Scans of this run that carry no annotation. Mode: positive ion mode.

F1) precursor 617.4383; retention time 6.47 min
above 50% of base peak: m/z 617.432
10-50%: m/z 133.084,221.136,319.225,608.918,614.489,615.932
below 10%: m/z 269.241,615.391,615.478

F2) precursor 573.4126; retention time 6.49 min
above 50% of base peak: m/z 573.410
10-50%: m/z 133.082,177.108,564.898,565.395,565.899,570.454,571.341
below 10%: m/z 377.222,571.051

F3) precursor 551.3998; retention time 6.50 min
above 50% of base peak: m/z 551.393
10-50%: m/z 177.111,468.381,473.343,542.880,543.384,543.891,545.364
below 10%: m/z 474.348,549.891

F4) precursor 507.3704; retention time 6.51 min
above 50% of base peak: m/z 429.316,498.854,499.354,507.368
10-50%: m/z 133.086,430.325,499.859,501.334,501.837,505.860

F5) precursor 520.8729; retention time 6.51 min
above 50% of base peak: m/z 520.867
10-50%: m/z 265.162,335.748,436.770,439.261,487.302,517.833,519.333
below 10%: m/z 133.084,428.263

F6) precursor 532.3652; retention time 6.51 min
above 50% of base peak: m/z 520.868,521.371,529.378,529.883,530.382,532.361
10-50%: m/z 133.085,451.362,523.339,523.848

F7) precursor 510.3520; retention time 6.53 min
above 50% of base peak: m/z 498.855,507.367,507.867,510.346
10-50%: m/z 133.085,429.315,499.358,501.332,501.833,508.367

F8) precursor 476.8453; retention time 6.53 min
above 50% of base peak: m/z 476.842
10-50%: m/z 133.083,177.108,221.137,276.152,384.232,392.746,468.329,474.349,475.306

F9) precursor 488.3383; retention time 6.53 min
above 50% of base peak: m/z 476.842,477.344,479.319,485.357,485.859,488.335
10-50%: m/z 133.085,477.841,479.821,486.358

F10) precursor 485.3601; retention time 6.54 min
above 50% of base peak: m/z 476.841,477.342,479.320
10-50%: m/z 133.083,177.112,333.190,477.847,479.827,480.321,482.402

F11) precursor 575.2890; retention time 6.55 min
above 50% of base peak: m/z 575.281
10-50%: m/z 239.090
below 10%: m/z 149.055,163.073,265.101,337.105,471.321,495.325,496.422,573.391

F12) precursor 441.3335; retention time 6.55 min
above 50% of base peak: m/z 432.815,433.316,435.293
10-50%: m/z 133.084,340.206,348.718,351.202,433.816,435.798
below 10%: m/z 340.710

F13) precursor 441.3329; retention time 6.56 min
above 50% of base peak: m/z 432.813,433.315,435.291,441.328
10-50%: m/z 133.085,340.206,351.198,424.299,433.813,435.793

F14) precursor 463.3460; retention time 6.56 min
above 50% of base peak: m/z 454.830,463.342
10-50%: m/z 370.729,446.314,455.328,455.832,456.331,457.308,457.807,461.838

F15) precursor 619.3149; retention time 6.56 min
above 50% of base peak: m/z 619.306
10-50%: m/z 499.360
below 10%: m/z 151.032,237.065,239.086,243.117,283.265,287.144,500.364,515.352

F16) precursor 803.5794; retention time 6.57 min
above 50% of base peak: m/z 803.570
10-50%: m/z 117.089,133.085,175.096,177.111,239.147,257.247,265.164,283.261,301.271

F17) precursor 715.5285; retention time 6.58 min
above 50% of base peak: m/z 715.520
10-50%: m/z 133.085,177.110,221.137,257.245,265.162,273.202,283.262,301.270,309.190

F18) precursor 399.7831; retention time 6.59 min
above 50% of base peak: m/z 296.179,307.172,388.791,389.288,391.265,391.772
10-50%: m/z 133.087,243.150,257.245,318.210

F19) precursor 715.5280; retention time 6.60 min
above 50% of base peak: m/z 715.523
10-50%: m/z 133.085,157.121,177.111,221.138,257.246,283.264,301.273,309.187,397.237

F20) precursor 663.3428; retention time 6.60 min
above 50% of base peak: m/z 663.336
10-50%: m/z 239.089,543.384,544.386
below 10%: m/z 142.939,177.113,283.262,561.392,660.519,661.437

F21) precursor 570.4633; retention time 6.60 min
above 50% of base peak: m/z 553.428,570.456
10-50%: m/z 133.085,177.110,221.138,227.236,283.173,315.287,371.225,554.429

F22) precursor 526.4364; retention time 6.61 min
above 50% of base peak: m/z 509.401,526.429
10-50%: m/z 133.084,177.113,327.199,510.407
below 10%: m/z 127.148,221.135,428.262,494.298

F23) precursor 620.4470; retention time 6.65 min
above 50% of base peak: m/z 620.440
10-50%: m/z 133.084,283.260
below 10%: m/z 177.109,265.157,284.267,415.272,463.244,481.245,507.319

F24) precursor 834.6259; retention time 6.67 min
above 50% of base peak: m/z 834.614
10-50%: m/z 283.262,737.496
below 10%: m/z 133.084,284.268,315.289,719.489,738.506,818.592,830.016

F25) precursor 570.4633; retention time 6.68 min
above 50% of base peak: m/z 553.428,570.456
10-50%: m/z 177.111,297.239,315.290,371.227,554.430
below 10%: m/z 133.087,372.228,555.438

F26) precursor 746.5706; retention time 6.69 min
above 50% of base peak: m/z 746.562
10-50%: m/z 283.261,729.537
below 10%: m/z 133.084,177.111,271.263,309.191,547.334,730.539,744.505

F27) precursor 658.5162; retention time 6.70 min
above 50% of base peak: m/z 658.510
10-50%: m/z 133.085,177.110,283.260,459.282,641.482,642.485
below 10%: m/z 199.120,284.269,329.195

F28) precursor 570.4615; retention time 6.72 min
above 50% of base peak: m/z 553.430,570.456
10-50%: m/z 133.085,177.109,265.161,283.258,371.228,372.226,554.436
below 10%: m/z 327.199

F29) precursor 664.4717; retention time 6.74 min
above 50% of base peak: m/z 283.261,664.468
10-50%: m/z 133.086,177.110,221.134,284.266,325.193,326.204,365.135,660.515

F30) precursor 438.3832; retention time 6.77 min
above 50% of base peak: m/z 239.148,421.350
10-50%: m/z 133.084,177.110,221.138,240.151,355.276,356.287
below 10%: m/z 353.217,422.352

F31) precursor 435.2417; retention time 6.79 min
above 50% of base peak: m/z 239.147,355.281,421.351
10-50%: m/z 133.084,356.279
below 10%: m/z 151.096,177.110,333.297,357.214,432.276

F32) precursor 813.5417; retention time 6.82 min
above 50% of base peak: m/z 283.261,813.539
10-50%: m/z 133.086,255.232,284.264
below 10%: m/z 177.110,285.267,305.157,349.186,481.259

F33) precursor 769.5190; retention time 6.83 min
above 50% of base peak: m/z 283.262,769.511
10-50%: m/z 133.086,177.110,255.230,256.234,284.264
below 10%: m/z 157.126,199.093,761.007

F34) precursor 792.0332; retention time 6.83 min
above 50% of base peak: m/z 283.261,792.027
10-50%: m/z 133.084,177.111,284.267
below 10%: m/z 134.089,239.145,285.273,437.244,785.488

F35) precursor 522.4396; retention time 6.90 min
above 50% of base peak: m/z 145.120,327.200,509.403
10-50%: m/z 133.085,177.111,195.118,217.180,283.260,289.232,399.310

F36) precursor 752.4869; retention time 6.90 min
above 50% of base peak: m/z 283.262,749.972,750.472
10-50%: m/z 284.263,741.462,741.967,748.996,749.449,750.975
below 10%: m/z 133.086

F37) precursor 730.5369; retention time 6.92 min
above 50% of base peak: m/z 255.231,283.262
10-50%: m/z 256.232,284.266,719.446,720.444,727.961,728.458,730.527
below 10%: m/z 727.438

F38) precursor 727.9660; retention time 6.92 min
above 50% of base peak: m/z 255.229,283.262,725.484,727.962
10-50%: m/z 133.084,177.109,284.264,716.968,717.471,725.983

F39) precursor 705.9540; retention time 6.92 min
above 50% of base peak: m/z 283.260,702.529,703.468,703.536,705.946
10-50%: m/z 133.084,284.264,365.133,366.137,703.969

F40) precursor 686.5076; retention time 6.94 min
above 50% of base peak: m/z 255.230,283.263,686.503
10-50%: m/z 133.084,256.232,257.239,284.265,669.477,675.423,675.924

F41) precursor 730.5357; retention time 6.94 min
above 50% of base peak: m/z 283.261
10-50%: m/z 133.084,256.234,284.266,719.443,719.951,727.967,728.461,728.945,730.535

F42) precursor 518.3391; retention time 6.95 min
above 50% of base peak: m/z 421.351
10-50%: m/z 281.247,422.355,438.378,439.382
below 10%: m/z 105.031,177.089,204.150,283.263,485.326

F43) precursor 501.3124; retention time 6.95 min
above 50% of base peak: m/z 421.350
10-50%: m/z 133.091,227.233,239.150,240.150,283.259,422.353
below 10%: m/z 115.075,124.990,201.113

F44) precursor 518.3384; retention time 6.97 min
above 50% of base peak: m/z 421.350
10-50%: m/z 177.090,240.147,281.248,321.175,422.354,438.376,440.394
below 10%: m/z 105.037,515.348

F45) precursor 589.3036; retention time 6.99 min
above 50% of base peak: m/z 589.298
10-50%: m/z 469.353
below 10%: m/z 142.937,239.085,283.260,309.279,509.355,510.431,551.357,569.373

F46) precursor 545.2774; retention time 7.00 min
above 50% of base peak: m/z 465.375
10-50%: m/z 109.025,142.943,177.113,281.244,283.174,303.191,416.277,466.381
below 10%: m/z 464.143

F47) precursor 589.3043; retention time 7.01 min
above 50% of base peak: m/z 589.298
10-50%: m/z 283.261
below 10%: m/z 133.083,239.082,309.276,469.348,470.357,485.345,509.344,510.430

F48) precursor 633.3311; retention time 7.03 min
above 50% of base peak: m/z 633.325
10-50%: m/z 513.372,631.451
below 10%: m/z 133.086,177.112,199.118,311.294,553.367,623.440,630.240

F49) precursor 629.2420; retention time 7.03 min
above 50% of base peak: m/z 627.306,629.236
10-50%: m/z 133.087,134.088,221.137,283.262,311.293,513.378,622.931,623.939

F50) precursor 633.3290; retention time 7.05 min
above 50% of base peak: m/z 633.322
10-50%: m/z 513.376
below 10%: m/z 133.083,177.112,199.124,283.266,529.372,622.936,623.428,631.462

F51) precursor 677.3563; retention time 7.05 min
above 50% of base peak: m/z 677.352
10-50%: m/z 365.138,557.399,558.407,675.461
below 10%: m/z 173.152,239.082,337.101,397.288,513.379

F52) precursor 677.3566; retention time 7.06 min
above 50% of base peak: m/z 677.349
10-50%: m/z 365.130,557.402
below 10%: m/z 195.062,239.087,283.252,337.103,558.406,597.469,675.468

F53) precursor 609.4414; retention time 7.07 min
above 50% of base peak: m/z 531.387,609.434
10-50%: m/z 133.085,163.081,311.288,481.251,526.431,600.914,601.432
below 10%: m/z 532.391

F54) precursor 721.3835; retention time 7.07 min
above 50% of base peak: m/z 721.378
10-50%: m/z 311.295,601.426,602.432
below 10%: m/z 144.089,225.115,309.131,309.285,332.167,621.446

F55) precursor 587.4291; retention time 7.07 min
above 50% of base peak: m/z 587.422
10-50%: m/z 578.911
below 10%: m/z 102.067,133.085,301.849,311.292,579.417,579.902,581.370,585.434

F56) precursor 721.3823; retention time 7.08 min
above 50% of base peak: m/z 721.375
10-50%: m/z 601.429,602.427
below 10%: m/z 177.107,287.150,309.281,311.295,621.440,641.478,719.418

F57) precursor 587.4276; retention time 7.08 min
above 50% of base peak: m/z 587.424
10-50%: m/z 133.086,199.122,536.383,538.868,539.373,539.870,541.856,578.911,579.912

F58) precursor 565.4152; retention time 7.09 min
above 50% of base peak: m/z 556.894,565.412
10-50%: m/z 133.083,514.386,557.895,559.371
below 10%: m/z 177.109,333.183,516.852,557.395

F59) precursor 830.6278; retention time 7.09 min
above 50% of base peak: m/z 830.621
10-50%: m/z 157.122,283.260,311.288
below 10%: m/z 133.085,177.111,215.162,269.249,711.265,829.044

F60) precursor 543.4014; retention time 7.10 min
above 50% of base peak: m/z 543.395
10-50%: m/z 133.084,534.884,535.383,535.887,537.363
below 10%: m/z 494.842,497.320,537.860,540.447

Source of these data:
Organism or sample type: Homo sapiens
MS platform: maXis
Material: skin swab
Data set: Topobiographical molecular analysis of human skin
